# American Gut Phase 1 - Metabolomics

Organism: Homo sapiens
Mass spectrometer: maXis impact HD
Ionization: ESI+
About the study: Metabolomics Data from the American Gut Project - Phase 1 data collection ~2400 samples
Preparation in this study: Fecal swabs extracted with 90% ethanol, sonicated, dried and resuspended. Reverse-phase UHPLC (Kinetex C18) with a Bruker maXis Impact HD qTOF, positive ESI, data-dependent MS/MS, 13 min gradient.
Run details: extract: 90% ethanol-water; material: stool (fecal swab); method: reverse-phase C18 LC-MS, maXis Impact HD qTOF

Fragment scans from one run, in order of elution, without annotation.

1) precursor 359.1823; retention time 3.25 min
**Strong, 33-100%** 359.182
**Medium, 8-33%** 89.058 133.084 166.089
**Weak, 0-8%** 144.074 177.111 188.102 233.068 337.168 351.200

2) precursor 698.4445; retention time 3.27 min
**Strong, 33-100%** 696.438
**Medium, 8-33%** 89.059 133.084 177.111 679.411 698.445
**Weak, 0-8%** 87.043 134.088 680.415 681.418

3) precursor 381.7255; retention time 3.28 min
**Strong, 33-100%** 89.058 133.084 144.076 166.088 177.111 188.102 373.214
**Medium, 8-33%** 210.116 232.129 359.181

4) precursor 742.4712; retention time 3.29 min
**Strong, 33-100%** 740.465
**Medium, 8-33%** 89.058 133.085 177.111 723.438 742.473
**Weak, 0-8%** 87.043 221.136 381.196 724.443

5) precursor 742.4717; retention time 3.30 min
**Strong, 33-100%** 740.465
**Medium, 8-33%** 89.059 133.085 177.111 723.438 742.471
**Weak, 0-8%** 87.043 221.137 724.443

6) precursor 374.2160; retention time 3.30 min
**Strong, 33-100%** 89.059 133.084 144.076 166.089 188.102
**Medium, 8-33%** 177.111 210.115 232.130
**Weak, 0-8%** 90.062 221.137

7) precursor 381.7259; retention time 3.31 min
**Strong, 33-100%** 89.058 133.085 144.076 166.089 177.110 188.102 210.115 373.213
**Medium, 8-33%** 232.128 254.141

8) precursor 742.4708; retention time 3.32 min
**Strong, 33-100%** 740.465
**Medium, 8-33%** 89.058 133.085 177.111 723.438 742.472
**Weak, 0-8%** 87.043 134.087 724.443

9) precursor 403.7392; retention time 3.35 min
**Strong, 33-100%** 89.058 133.084 144.076 166.089 177.111 188.102 210.115 395.227
**Medium, 8-33%** 384.236 395.728

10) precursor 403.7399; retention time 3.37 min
**Strong, 33-100%** 89.058 133.084 144.076 166.089 177.110 188.102 210.115 395.227
**Medium, 8-33%** 232.128 395.727

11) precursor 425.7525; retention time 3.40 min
**Strong, 33-100%** 89.058 133.084 166.089 177.111 188.102 417.239
**Medium, 8-33%** 144.076 210.115 232.128 417.741

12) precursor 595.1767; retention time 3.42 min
**Strong, 33-100%** 271.083 317.076 361.102 419.145 595.176
**Medium, 8-33%** 226.085 299.064 318.078 343.091 362.104

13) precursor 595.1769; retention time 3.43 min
**Strong, 33-100%** 317.077 361.102 419.145 595.176
**Medium, 8-33%** 271.083 299.064 318.079 343.090 362.106 420.147

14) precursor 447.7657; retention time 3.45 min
**Strong, 33-100%** 89.059 133.084 166.088 177.111 188.102 210.115 439.253
**Medium, 8-33%** 232.128 254.142 428.262

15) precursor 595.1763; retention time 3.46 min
**Strong, 33-100%** 317.076 361.101 419.143 595.179
**Medium, 8-33%** 271.082 299.065 343.092 357.108 362.107 420.152

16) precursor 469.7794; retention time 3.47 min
**Strong, 33-100%** 89.059 133.084 166.090 177.110 188.103 210.115 461.265
**Medium, 8-33%** 232.128 254.144 461.767

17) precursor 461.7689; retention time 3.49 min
**Strong, 33-100%** 89.058 133.084 177.111
**Medium, 8-33%** 80.054 144.076 166.088 188.102 210.116 221.137 232.127

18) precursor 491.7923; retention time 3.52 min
**Strong, 33-100%** 89.058 133.085 188.101 483.278
**Medium, 8-33%** 144.075 166.087 177.110 210.116 232.129 483.780

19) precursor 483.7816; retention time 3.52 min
**Strong, 33-100%** 89.058 133.084 177.110 481.260
**Medium, 8-33%** 144.077 166.089 188.103 199.125 221.137 232.130

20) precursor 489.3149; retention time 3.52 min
**Strong, 33-100%** 89.058 133.085 177.112 480.802 483.278
**Medium, 8-33%** 144.076 166.089 188.103 210.115 232.128

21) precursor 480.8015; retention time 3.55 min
**Strong, 33-100%** 89.058 133.085 177.111 221.138
**Medium, 8-33%** 102.067 144.075 155.098 199.124 265.161 472.787

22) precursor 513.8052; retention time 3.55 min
**Strong, 33-100%** 89.058 133.084 177.110 232.129 505.291 505.794 513.801
**Medium, 8-33%** 210.115 221.137 254.143

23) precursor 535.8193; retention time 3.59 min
**Strong, 33-100%** 89.058 133.085 177.111 524.830 527.305 527.808 535.819
**Medium, 8-33%** 188.103 210.116 232.130

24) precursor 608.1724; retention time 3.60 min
**Strong, 33-100%** 278.086 331.091
**Medium, 8-33%** 84.044 285.099 313.081 332.095 414.132
**Weak, 0-8%** 89.057 168.079 279.089

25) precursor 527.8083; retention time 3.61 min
**Strong, 33-100%** 89.058 133.085 188.103 525.287
**Medium, 8-33%** 144.075 166.090 177.110 210.119 221.137 254.141

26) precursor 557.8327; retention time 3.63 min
**Strong, 33-100%** 89.058 133.084 144.074 177.110 549.320 549.822 557.833
**Medium, 8-33%** 188.102 546.843 550.319

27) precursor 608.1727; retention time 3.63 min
**Strong, 33-100%** 331.092
**Medium, 8-33%** 84.043 89.057 210.085 226.087 278.083 279.085 285.100 332.097 591.357

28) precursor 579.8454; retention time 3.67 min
**Strong, 33-100%** 89.059 133.084 177.110 193.047 237.074 563.266 571.332 579.843
**Medium, 8-33%** 569.353 571.835

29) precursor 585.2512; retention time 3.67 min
**Strong, 33-100%** 582.323 582.824 585.251
**Medium, 8-33%** 583.328

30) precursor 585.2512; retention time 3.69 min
**Strong, 33-100%** 582.324 582.827 585.253
**Medium, 8-33%** 89.058 133.084 155.100 177.110 199.126 221.137 583.329

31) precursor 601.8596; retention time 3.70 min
**Strong, 33-100%** 89.058 133.085 177.110 593.344 601.858
**Medium, 8-33%** 232.129 276.156 593.855 599.379 599.883

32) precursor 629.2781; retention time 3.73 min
**Strong, 33-100%** 626.353 626.853 629.278
**Medium, 8-33%** 627.356
**Weak, 0-8%** 177.104 193.045 199.126 237.081 626.259 626.723

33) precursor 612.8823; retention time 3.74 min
**Strong, 33-100%** 89.058 133.085 177.110 221.138
**Medium, 8-33%** 188.103 199.125 210.118 243.151 611.335 612.880

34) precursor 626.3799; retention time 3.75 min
**Strong, 33-100%** 89.059 133.084 177.111 199.126 221.137 623.030 623.871 624.033
**Medium, 8-33%** 243.151 624.328

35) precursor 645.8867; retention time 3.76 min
**Strong, 33-100%** 89.059 133.085 177.110 645.882
**Medium, 8-33%** 188.104 634.892 635.396 637.370 637.880 643.416

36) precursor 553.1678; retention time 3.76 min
**Strong, 33-100%** 315.097
**Medium, 8-33%** 316.098 345.109
**Weak, 0-8%** 133.084 226.085 269.102 301.082 331.088 375.122 377.132

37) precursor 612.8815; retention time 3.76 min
**Strong, 33-100%** 89.058 133.085 177.109
**Medium, 8-33%** 144.075 188.101 210.114 221.138 243.151 276.160 611.338

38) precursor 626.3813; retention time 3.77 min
**Strong, 33-100%** 89.058 133.084 177.111 221.138 623.033
**Medium, 8-33%** 199.123 243.152 265.166 623.870 624.033

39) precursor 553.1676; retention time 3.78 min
**Strong, 33-100%** 315.097
**Medium, 8-33%** 269.102 316.101 345.105
**Weak, 0-8%** 133.083 210.089 226.086 283.069 317.100 377.141

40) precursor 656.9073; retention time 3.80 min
**Strong, 33-100%** 89.058 133.085 221.137 655.350 656.908
**Medium, 8-33%** 177.111 210.113 276.156 317.702 654.327

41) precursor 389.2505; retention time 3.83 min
**Strong, 33-100%** 389.251
**Medium, 8-33%** 243.113 345.107 371.228 387.155
**Weak, 0-8%** 89.059 199.123 225.102 287.103 346.110

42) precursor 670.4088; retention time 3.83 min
**Strong, 33-100%** 89.059 133.084 177.110 265.161
**Medium, 8-33%** 155.102 199.127 221.138 331.088 667.906 668.356

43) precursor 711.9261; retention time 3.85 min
**Strong, 33-100%** 89.059 133.083 193.047 709.952 711.925
**Medium, 8-33%** 177.110 237.077 703.425 703.915 709.448

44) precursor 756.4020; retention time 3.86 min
**Strong, 33-100%** 193.049 237.073 756.406
**Medium, 8-33%** 89.056 133.085 149.022 177.111 238.084 739.376 754.288

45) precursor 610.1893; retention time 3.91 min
**Strong, 33-100%** 315.097 390.166
**Medium, 8-33%** 301.084 316.100 317.078 375.115 433.157
**Weak, 0-8%** 269.104 357.104 402.129

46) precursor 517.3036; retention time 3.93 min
**Strong, 33-100%** 462.267
**Medium, 8-33%** 89.059 126.021 133.085 227.143 337.251 463.271 480.274 481.279 498.288

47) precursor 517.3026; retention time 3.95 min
**Strong, 33-100%** 462.266
**Medium, 8-33%** 126.020 133.084 177.111 227.143 337.251 463.271 480.276 481.285 498.292

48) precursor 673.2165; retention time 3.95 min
**Strong, 33-100%** 272.035 611.177 613.160
**Medium, 8-33%** 89.056 217.058 290.052 308.056 612.184 614.173 673.216

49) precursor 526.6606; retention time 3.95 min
**Strong, 33-100%** 89.059 133.084 177.112 412.283
**Medium, 8-33%** 143.085 144.076 166.087 188.102 221.136 337.250

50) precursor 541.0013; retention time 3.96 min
**Strong, 33-100%** 89.058 133.083 148.001 177.109 221.135 538.282
**Medium, 8-33%** 144.077 155.100 188.100 210.115

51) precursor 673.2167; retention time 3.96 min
**Strong, 33-100%** 272.035 613.162 614.162
**Medium, 8-33%** 217.059 308.059 335.067 397.106 567.147 611.175 615.154

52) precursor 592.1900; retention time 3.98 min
**Strong, 33-100%** 592.191
**Medium, 8-33%** 133.083 147.112 209.139 300.085 301.088 314.104 315.099 558.388 576.402

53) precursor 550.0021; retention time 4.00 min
**Strong, 33-100%** 89.058 133.083 155.099 177.113
**Medium, 8-33%** 102.064 124.081 146.089 199.123 221.138 500.211

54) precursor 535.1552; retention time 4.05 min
**Strong, 33-100%** 271.085 317.075 359.119
**Medium, 8-33%** 226.087 318.076 337.253 360.125 483.357 501.369 535.156

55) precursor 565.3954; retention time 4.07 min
**Strong, 33-100%** 565.395
**Medium, 8-33%** 89.059 547.328
**Weak, 0-8%** 158.090 175.120 221.995 393.057 504.230 541.087 563.347

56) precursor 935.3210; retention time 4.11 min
**Strong, 33-100%** 297.121 583.255 584.257 759.295 935.318
**Medium, 8-33%** 279.114 298.124 299.131 523.239 760.289

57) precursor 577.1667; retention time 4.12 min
**Strong, 33-100%** 317.077 401.133 577.166
**Medium, 8-33%** 271.080 339.097 343.094 357.111 361.099 402.138 574.240

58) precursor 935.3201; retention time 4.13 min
**Strong, 33-100%** 297.118 583.255 584.250 759.284 935.323
**Medium, 8-33%** 299.141 367.148 473.159 625.285 760.297

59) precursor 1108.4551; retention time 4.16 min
**Strong, 33-100%** 579.183
**Medium, 8-33%** 299.067 341.112 343.127 361.102 403.153 580.184 581.185
**Weak, 0-8%** 317.072 404.149

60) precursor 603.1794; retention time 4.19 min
**Strong, 33-100%** 427.147 603.181
**Medium, 8-33%** 301.080 343.129 424.140 428.154
**Weak, 0-8%** 344.132 345.112 385.104 435.110

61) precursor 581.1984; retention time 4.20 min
**Strong, 33-100%** 301.081 343.128
**Medium, 8-33%** 255.087 299.067 317.076 344.131 345.108 361.103 579.182
**Weak, 0-8%** 403.150

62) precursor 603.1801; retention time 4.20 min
**Strong, 33-100%** 427.148 603.180
**Medium, 8-33%** 301.081 343.129 424.140 428.150
**Weak, 0-8%** 345.132 385.104 425.138 435.103

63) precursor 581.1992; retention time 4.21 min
**Strong, 33-100%** 301.081 343.128
**Medium, 8-33%** 255.086 317.076 344.131 345.108 361.103 579.182
**Weak, 0-8%** 302.084 403.149

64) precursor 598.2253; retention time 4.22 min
**Strong, 33-100%** 301.081 343.128
**Medium, 8-33%** 337.254 344.128 345.106 394.273 559.341 595.358
**Weak, 0-8%** 148.057 412.282

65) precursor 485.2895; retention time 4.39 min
**Strong, 33-100%** 337.250 412.284 430.293 448.304 466.318 485.292
**Medium, 8-33%** 213.162 227.142 319.242 413.287

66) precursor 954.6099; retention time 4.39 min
**Strong, 33-100%** 488.299
**Medium, 8-33%** 412.283 489.300 504.261
**Weak, 0-8%** 413.285 430.297 431.296 467.319 490.305 954.613

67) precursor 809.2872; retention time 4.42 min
**Strong, 33-100%** 299.138 475.170 809.297
**Medium, 8-33%** 241.133 242.137 255.111 283.112 427.145 429.172 633.256

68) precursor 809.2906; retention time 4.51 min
**Strong, 33-100%** 299.139 809.290
**Medium, 8-33%** 271.148 286.130 301.120 326.127 603.188
**Weak, 0-8%** 211.091 255.113 409.139

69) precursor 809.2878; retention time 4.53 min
**Strong, 33-100%** 809.287
**Medium, 8-33%** 241.135 255.110 271.107 273.118 299.137 300.137 317.115 323.703 327.132

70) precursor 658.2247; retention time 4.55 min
**Strong, 33-100%** 315.097
**Medium, 8-33%** 91.052 133.085 269.104 313.082 316.100 344.131 464.182 656.208 658.222

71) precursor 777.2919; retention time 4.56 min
**Strong, 33-100%** 777.300
**Medium, 8-33%** 386.092 429.122
**Weak, 0-8%** 149.024 177.106 194.053 358.213 757.323 773.355 774.344

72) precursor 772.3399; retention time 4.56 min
**Strong, 33-100%** 385.093 772.343
**Medium, 8-33%** 89.059 133.085 193.047 386.094 429.119 430.122 755.318 756.316

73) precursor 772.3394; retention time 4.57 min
**Strong, 33-100%** 385.089 772.342
**Medium, 8-33%** 133.083 193.049 237.076 359.072 386.093 429.118 755.303 756.306

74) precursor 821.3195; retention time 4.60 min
**Strong, 33-100%** 821.323
**Medium, 8-33%** 299.132 576.191 817.370
**Weak, 0-8%** 215.024 385.092 386.088 475.169 588.939 647.280

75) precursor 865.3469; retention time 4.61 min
**Strong, 33-100%** 865.349
**Weak, 0-8%** 89.060 193.055 385.088 386.091 673.293 826.285 861.388 862.398 862.973

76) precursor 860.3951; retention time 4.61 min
**Strong, 33-100%** 193.050 385.093 860.399
**Medium, 8-33%** 177.114 325.131 341.066 359.074 386.095 429.109 843.372

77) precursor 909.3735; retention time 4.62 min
**Strong, 33-100%** 909.375
**Medium, 8-33%** 386.092 905.420 906.417
**Weak, 0-8%** 193.052 385.079 429.114 474.150 737.372 738.809

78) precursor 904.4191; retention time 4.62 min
**Strong, 33-100%** 133.085 385.091 429.125 904.425
**Medium, 8-33%** 193.047 341.066 386.093 473.145 670.122 888.385

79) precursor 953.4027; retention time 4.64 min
**Strong, 33-100%** 953.404
**Medium, 8-33%** 385.091
**Weak, 0-8%** 133.085 193.049 237.072 386.091 542.309 949.456 950.442 951.299

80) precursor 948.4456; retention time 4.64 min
**Strong, 33-100%** 385.092 386.091 429.117 948.456
**Medium, 8-33%** 89.056 193.051 341.066 430.105 649.311 680.716

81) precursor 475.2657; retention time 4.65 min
**Strong, 33-100%** 475.267
**Medium, 8-33%** 341.174 459.283
**Weak, 0-8%** 89.061 133.085 178.109 188.077 342.172 357.279 445.216

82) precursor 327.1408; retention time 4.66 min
**Strong, 33-100%** 327.139
**Medium, 8-33%** 85.028 89.057 144.058 188.076 223.158 269.126 281.138 298.127 325.159

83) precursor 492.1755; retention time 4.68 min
**Strong, 33-100%** 216.063 234.075 492.175
**Medium, 8-33%** 217.057 235.078 315.109 390.105 392.054 404.125 404.149

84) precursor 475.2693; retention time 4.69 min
**Strong, 33-100%** 341.172 475.262
**Medium, 8-33%** 89.056 111.003 133.082 157.100 227.104 342.168 459.298 473.277

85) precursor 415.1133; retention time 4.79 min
**Strong, 33-100%** 375.088 415.111
**Medium, 8-33%** 133.086 136.106 254.081 317.075 318.081 319.082 376.091 413.241

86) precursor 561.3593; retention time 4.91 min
**Strong, 33-100%** 561.361
**Medium, 8-33%** 385.356 469.743 497.267 525.284 544.367 558.301
**Weak, 0-8%** 343.029 414.297 517.277

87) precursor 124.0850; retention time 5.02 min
**Strong, 33-100%** 124.086
**Weak, 0-8%** 79.053 84.042 100.947 106.060

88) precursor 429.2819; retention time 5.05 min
**Strong, 33-100%** 429.281
**Medium, 8-33%** 133.064 151.075 157.104 283.251 329.690 333.214 367.310 413.298 426.163

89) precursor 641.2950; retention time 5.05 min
**Strong, 33-100%** 343.133
**Medium, 8-33%** 166.092 301.121 325.144 343.084 344.132 345.124 393.206 607.337 639.308

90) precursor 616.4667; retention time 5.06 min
**Strong, 33-100%** 117.088 243.939 269.938 331.956 393.967 401.347 477.986 613.343 616.467
**Medium, 8-33%** 540.003

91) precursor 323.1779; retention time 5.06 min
**Strong, 33-100%** 123.114 244.162 263.165 265.140 323.182
**Medium, 8-33%** 83.009 95.084 124.120 179.140 321.162

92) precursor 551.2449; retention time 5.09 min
**Strong, 33-100%** 551.250
**Medium, 8-33%** 145.051 145.100 193.053 229.161 289.187 305.156 311.164 431.192 491.215

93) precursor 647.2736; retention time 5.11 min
**Strong, 33-100%** 299.137 300.142 647.270
**Medium, 8-33%** 171.135 272.151 325.164 397.174 441.173 632.317 644.000

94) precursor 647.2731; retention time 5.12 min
**Strong, 33-100%** 299.140 647.273
**Medium, 8-33%** 198.116 211.150 225.105 285.117 300.140 441.169 443.178 480.366

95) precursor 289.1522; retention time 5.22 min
**Strong, 33-100%** 289.153
**Medium, 8-33%** 88.074 118.086 182.095 231.138 236.125 287.137
**Weak, 0-8%** 154.930 229.177 272.262

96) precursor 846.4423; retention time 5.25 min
**Strong, 33-100%** 119.085 415.209
**Medium, 8-33%** 98.982 120.089 135.076 281.136 416.216 432.235 437.195 752.710

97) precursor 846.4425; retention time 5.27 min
**Strong, 33-100%** 119.084 415.208 416.210
**Medium, 8-33%** 98.983 135.075 234.100 281.133 432.232 433.241 437.192

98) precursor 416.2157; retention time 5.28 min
**Strong, 33-100%** 119.084
**Medium, 8-33%** 120.087 135.079 281.137
**Weak, 0-8%** 129.049 133.055 136.082 161.125 386.177 409.149

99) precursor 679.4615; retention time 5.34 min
**Strong, 33-100%** 679.462
**Weak, 0-8%** 199.144 299.160 312.920 335.158 544.328 571.829 676.884 677.293 677.393

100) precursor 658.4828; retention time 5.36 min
**Strong, 33-100%** 117.090 175.132 233.169 291.215 357.149
**Medium, 8-33%** 118.091 176.136 349.252 358.152 655.282
